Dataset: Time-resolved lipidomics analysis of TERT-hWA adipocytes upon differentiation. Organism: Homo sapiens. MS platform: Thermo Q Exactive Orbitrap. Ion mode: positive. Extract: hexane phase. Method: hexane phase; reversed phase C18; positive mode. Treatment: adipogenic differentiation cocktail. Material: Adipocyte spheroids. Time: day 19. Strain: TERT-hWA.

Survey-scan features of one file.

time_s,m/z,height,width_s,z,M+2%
1170,462.1468,8.6e4,54,-,-
1170,268.1754,7.0e4,35,-,-
1170,400.2331,6.0e4,19,-,-
1173,916.8295,1.9e5,24,1,-
1173,948.8039,1.4e5,16,-,-
1173,495.4403,1.4e5,19,-,-
1176,852.7988,2.7e5,16,-,-
1176,582.5105,1.4e5,46,-,-
1176,920.7014,1.4e5,11,-,-
1176,838.7813,1.3e5,13,-,-
1176,556.4943,7.5e4,46,-,-
1176,278.1316,4.9e4,30,-,-
1178,846.8218,1.5e5,13,-,-
1178,563.3703,6.0e4,35,-,-
1181,493.4084,1.1e5,43,-,-
1181,870.6909,8.9e4,16,-,-
1181,881.6980,8.6e4,24,1,-
1181,497.4246,6.0e4,24,-,-
1181,295.2113,5.9e4,24,-,-
1181,615.4886,5.5e4,30,-,-
1184,943.7152,1.9e5,13,1,47
1184,286.9071,7.8e4,32,-,-
1184,338.2688,6.7e4,54,-,-
1184,408.9163,6.0e4,35,-,-
1186,692.8350,2.0e5,51,-,-
1186,778.7309,1.1e5,11,-,-
1186,428.1986,8.2e4,48,-,-
1186,281.1651,6.9e4,48,-,-
1186,252.1806,5.6e4,30,-,-
1189,626.8438,9.2e4,38,-,-
1189,919.8527,8.0e4,13,-,-
1189,315.1779,7.5e4,54,-,-
1189,264.9282,6.3e4,40,-,-
1189,276.8784,5.8e4,19,-,-
1189,270.9776,5.6e4,38,-,-
1189,299.1464,5.1e4,24,-,-
1192,624.8480,2.5e5,46,-,-
1192,823.6810,1.8e5,35,1,-
1192,950.8140,1.7e5,30,-,-
1192,478.8438,1.7e5,38,-,-
